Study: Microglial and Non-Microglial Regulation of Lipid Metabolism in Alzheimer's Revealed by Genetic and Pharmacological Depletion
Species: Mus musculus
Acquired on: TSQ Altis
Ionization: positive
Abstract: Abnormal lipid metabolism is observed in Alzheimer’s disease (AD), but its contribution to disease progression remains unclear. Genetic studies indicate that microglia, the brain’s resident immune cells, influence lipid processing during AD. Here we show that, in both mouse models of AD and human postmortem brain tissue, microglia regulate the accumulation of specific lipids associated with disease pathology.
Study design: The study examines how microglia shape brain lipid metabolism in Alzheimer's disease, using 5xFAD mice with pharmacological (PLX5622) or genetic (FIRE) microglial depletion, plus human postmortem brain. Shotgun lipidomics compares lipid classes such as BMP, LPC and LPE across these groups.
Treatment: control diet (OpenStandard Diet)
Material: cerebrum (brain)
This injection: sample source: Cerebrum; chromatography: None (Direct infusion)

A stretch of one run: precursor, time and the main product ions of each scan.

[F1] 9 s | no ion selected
307.1098 ; intensité 0.23
319.0000 ; intensité 0.19
324.1667 ; intensité 0.08
325.1696 ; intensité 0.24
326.0833 ; intensité 0.09
343.1760 ; intensité 0.48
344.1667 ; intensité 1.00
347.0040 ; intensité 0.38
359.4408 ; intensité 0.21
363.3333 ; intensité 0.14
364.0753 ; intensité 0.56
367.3333 ; intensité 0.22
373.0000 ; intensité 0.21
377.1674 ; intensité 0.54
380.2689 ; intensité 0.20
383.2525 ; intensité 0.19
385.5000 ; intensité 0.10
386.2033 ; intensité 0.95
387.1157 ; intensité 0.12
395.9180 ; intensité 0.33
404.2500 ; intensité 0.11
417.3351 ; intensité 0.37
418.3703 ; intensité 0.11
420.2527 ; intensité 0.08
425.0000 ; intensité 0.17
432.0833 ; intensité 0.25
435.3680 ; intensité 0.11
437.3337 ; intensité 0.25

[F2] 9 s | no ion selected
322.1667 ; intensité 0.09
327.0594 ; intensité 0.11
327.8370 ; intensité 0.10
329.0626 ; intensité 1.00
343.2303 ; intensité 0.80
345.2634 ; intensité 0.49
355.0025 ; intensité 0.15
356.9177 ; intensité 0.17
357.5038 ; intensité 0.22
359.1686 ; intensité 0.19
360.3146 ; intensité 0.32
362.8430 ; intensité 1.00
363.9252 ; intensité 0.12
369.0046 ; intensité 0.11
370.9378 ; intensité 0.18
374.0833 ; intensité 0.08
382.3333 ; intensité 0.12
384.3100 ; intensité 0.42
386.1667 ; intensité 0.07
387.0189 ; intensité 0.71
393.4440 ; intensité 0.19
401.1667 ; intensité 0.10
404.2500 ; intensité 0.16
409.9174 ; intensité 0.25
411.2500 ; intensité 0.10
427.3363 ; intensité 0.22
436.0721 ; intensité 0.26
437.2141 ; intensité 0.09

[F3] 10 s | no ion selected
309.9714 ; intensité 0.41
311.3413 ; intensité 0.39
312.0164 ; intensité 0.33
314.9645 ; intensité 0.51
325.0002 ; intensité 0.25
329.1336 ; intensité 0.38
343.3392 ; intensité 0.34
344.4167 ; intensité 0.27
357.1408 ; intensité 0.34
358.1941 ; intensité 0.28
359.3201 ; intensité 0.21
362.0833 ; intensité 0.18
362.9868 ; intensité 0.71
364.2500 ; intensité 0.21
371.4167 ; intensité 0.27
379.5000 ; intensité 0.16
381.2529 ; intensité 0.45
383.5065 ; intensité 0.19
386.2785 ; intensité 1.00
387.1066 ; intensité 0.31
395.2544 ; intensité 0.16
401.5000 ; intensité 0.19
410.0000 ; intensité 0.35
412.3360 ; intensité 0.23
419.8333 ; intensité 0.14
420.8333 ; intensité 0.24
427.2282 ; intensité 0.15
436.3503 ; intensité 0.58

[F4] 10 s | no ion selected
301.2764 ; intensité 0.43
310.4167 ; intensité 0.58
311.2094 ; intensité 0.43
317.2501 ; intensité 0.50
321.2514 ; intensité 0.16
324.3379 ; intensité 0.35
327.1270 ; intensité 0.21
328.0902 ; intensité 0.22
330.8338 ; intensité 0.24
340.0545 ; intensité 0.41
341.0616 ; intensité 0.45
343.3354 ; intensité 0.83
344.3338 ; intensité 0.22
351.4226 ; intensité 0.28
357.1201 ; intensité 0.47
358.0859 ; intensité 0.65
363.1248 ; intensité 0.58
364.1154 ; intensité 0.49
368.0000 ; intensité 0.18
385.3118 ; intensité 0.22
386.4302 ; intensité 0.55
387.1102 ; intensité 1.00
388.1467 ; intensité 0.36
397.0000 ; intensité 0.62
404.0000 ; intensité 0.49
418.5000 ; intensité 0.21
421.1667 ; intensité 0.22
436.2500 ; intensité 0.19

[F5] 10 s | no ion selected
302.8343 ; intensité 0.47
304.1671 ; intensité 0.28
310.9167 ; intensité 0.10
324.3303 ; intensité 0.32
326.0839 ; intensité 0.11
327.1039 ; intensité 0.07
329.1010 ; intensité 0.54
339.2502 ; intensité 0.14
341.1737 ; intensité 0.96
343.3333 ; intensité 0.30
344.5833 ; intensité 0.30
346.3498 ; intensité 0.07
355.3356 ; intensité 0.26
357.1413 ; intensité 0.24
360.3333 ; intensité 0.11
363.0202 ; intensité 0.70
364.0443 ; intensité 0.56
369.1667 ; intensité 0.13
374.3333 ; intensité 0.13
383.3260 ; intensité 0.28
386.2112 ; intensité 1.00
409.2726 ; intensité 0.15
411.0833 ; intensité 0.14
413.9167 ; intensité 0.07
425.2500 ; intensité 0.07
427.5833 ; intensité 0.08
433.5000 ; intensité 0.13
436.0000 ; intensité 0.08

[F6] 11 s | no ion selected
307.0364 ; intensité 0.26
309.0909 ; intensité 0.12
311.2492 ; intensité 0.08
313.3333 ; intensité 0.07
315.3342 ; intensité 0.51
316.4167 ; intensité 0.07
325.3041 ; intensité 0.45
327.4167 ; intensité 0.17
328.5577 ; intensité 0.10
329.1445 ; intensité 1.00
333.8423 ; intensité 0.07
340.5833 ; intensité 0.07
341.0833 ; intensité 0.13
343.2666 ; intensité 0.15
348.0000 ; intensité 0.11
357.1456 ; intensité 0.62
363.0515 ; intensité 0.67
363.7500 ; intensité 0.09
371.0005 ; intensité 0.08
372.2475 ; intensité 0.22
375.8350 ; intensité 0.14
385.2500 ; intensité 0.04
386.3523 ; intensité 0.11
387.0768 ; intensité 0.65
419.2500 ; intensité 0.09
436.0042 ; intensité 0.27
439.0854 ; intensité 0.21

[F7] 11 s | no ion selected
301.1667 ; intensité 0.16
304.8347 ; intensité 0.27
309.0842 ; intensité 0.76
311.1667 ; intensité 0.23
312.1731 ; intensité 0.45
329.3468 ; intensité 0.09
335.2500 ; intensité 0.12
343.0026 ; intensité 0.32
352.0000 ; intensité 0.13
357.2726 ; intensité 0.60
358.2359 ; intensité 0.54
360.5000 ; intensité 0.22
361.3368 ; intensité 0.11
362.9434 ; intensité 0.25
369.2500 ; intensité 0.44
374.4167 ; intensité 0.55
379.3485 ; intensité 0.49
382.0000 ; intensité 0.18
383.1808 ; intensité 0.70
386.4518 ; intensité 0.17
387.4167 ; intensité 0.12
388.1667 ; intensité 0.10
395.2500 ; intensité 0.25
397.5003 ; intensité 0.20
418.2508 ; intensité 0.49
425.0874 ; intensité 0.54
427.2501 ; intensité 1.00
436.1972 ; intensité 0.21

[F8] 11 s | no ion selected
306.0833 ; intensité 0.10
311.2434 ; intensité 0.27
313.3041 ; intensité 0.71
325.3146 ; intensité 0.39
326.8352 ; intensité 0.26
327.9170 ; intensité 0.34
329.4168 ; intensité 0.29
334.3333 ; intensité 0.18
335.3333 ; intensité 0.17
338.0855 ; intensité 0.44
340.6710 ; intensité 0.42
343.1791 ; intensité 0.69
348.9194 ; intensité 0.33
357.8179 ; intensité 0.19
358.3333 ; intensité 0.34
359.4183 ; intensité 0.50
360.1910 ; intensité 1.00
362.9641 ; intensité 0.34
373.5833 ; intensité 0.15
381.2506 ; intensité 0.30
383.4186 ; intensité 0.43
385.2500 ; intensité 0.58
400.2500 ; intensité 0.13
415.5002 ; intensité 0.31
418.1945 ; intensité 0.23
426.7598 ; intensité 0.10
436.2006 ; intensité 0.34
437.1587 ; intensité 0.26

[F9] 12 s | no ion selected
310.1667 ; intensité 0.14
311.3825 ; intensité 0.19
312.9167 ; intensité 0.09
324.2505 ; intensité 0.12
327.2834 ; intensité 0.20
332.0868 ; intensité 0.08
343.2811 ; intensité 0.07
344.5000 ; intensité 0.05
351.1815 ; intensité 0.10
357.3274 ; intensité 0.06
363.1110 ; intensité 0.37
364.1134 ; intensité 0.08
365.1734 ; intensité 0.12
366.3496 ; intensité 0.13
373.2500 ; intensité 0.15
376.0833 ; intensité 0.09
377.3112 ; intensité 0.25
381.2500 ; intensité 0.35
383.1883 ; intensité 0.04
386.1559 ; intensité 1.00
387.3600 ; intensité 0.16
407.4167 ; intensité 0.05
413.3423 ; intensité 0.15
418.4172 ; intensité 0.04
419.5854 ; intensité 0.18
425.0833 ; intensité 0.07
436.1667 ; intensité 0.10
444.5007 ; intensité 0.06

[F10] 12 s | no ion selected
306.9222 ; intensité 0.48
311.4068 ; intensité 0.73
315.2106 ; intensité 0.89
325.3333 ; intensité 0.11
327.1456 ; intensité 0.72
329.2204 ; intensité 0.31
330.4167 ; intensité 0.36
334.0000 ; intensité 0.13
339.0846 ; intensité 0.27
341.1432 ; intensité 0.77
343.3248 ; intensité 0.23
347.1403 ; intensité 0.31
348.5833 ; intensité 0.12
357.2266 ; intensité 0.47
358.0917 ; intensité 0.18
361.1698 ; intensité 0.33
363.0473 ; intensité 1.00
365.6667 ; intensité 0.23
385.2072 ; intensité 0.14
387.0010 ; intensité 0.11
397.3348 ; intensité 0.25
403.0896 ; intensité 0.24
404.5849 ; intensité 0.58
413.3333 ; intensité 0.38
434.3333 ; intensité 0.66
436.3193 ; intensité 0.79
437.1684 ; intensité 0.14
449.0833 ; intensité 0.32

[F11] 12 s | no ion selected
309.0003 ; intensité 0.21
310.3333 ; intensité 0.11
311.0804 ; intensité 0.64
314.0840 ; intensité 0.33
314.8393 ; intensité 0.17
322.8333 ; intensité 0.22
327.2930 ; intensité 0.38
329.1794 ; intensité 0.62
332.1667 ; intensité 0.11
341.1668 ; intensité 0.52
342.3333 ; intensité 0.12
343.2706 ; intensité 0.79
357.2189 ; intensité 0.90
359.0833 ; intensité 0.09
361.0845 ; intensité 0.94
362.9458 ; intensité 0.78
364.2520 ; intensité 0.56
364.9245 ; intensité 0.46
371.1567 ; intensité 0.09
381.3333 ; intensité 0.28
383.5833 ; intensité 0.17
386.0531 ; intensité 0.41
420.2507 ; intensité 0.20
427.2231 ; intensité 0.56
430.8333 ; intensité 0.18
434.5623 ; intensité 0.31
436.2545 ; intensité 1.00
438.0000 ; intensité 0.14

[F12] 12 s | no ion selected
309.0833 ; intensité 0.17
311.2448 ; intensité 1.00
313.5000 ; intensité 0.04
315.1502 ; intensité 0.39
320.1668 ; intensité 0.21
323.6667 ; intensité 0.08
329.3607 ; intensité 0.45
341.2505 ; intensité 0.08
342.3333 ; intensité 0.04
343.2278 ; intensité 0.20
344.5845 ; intensité 0.22
345.5012 ; intensité 0.12
355.9167 ; intensité 0.14
358.2263 ; intensité 0.14
363.0797 ; intensité 0.32
364.1284 ; intensité 0.04
371.4167 ; intensité 0.15
377.1673 ; intensité 0.25
383.4182 ; intensité 0.14
386.2893 ; intensité 0.47
387.2188 ; intensité 0.30
418.5000 ; intensité 0.06
423.4172 ; intensité 0.10
425.5847 ; intensité 0.22
433.0909 ; intensité 0.11
435.1670 ; intensité 0.24
436.0000 ; intensité 0.07
436.5872 ; intensité 0.05
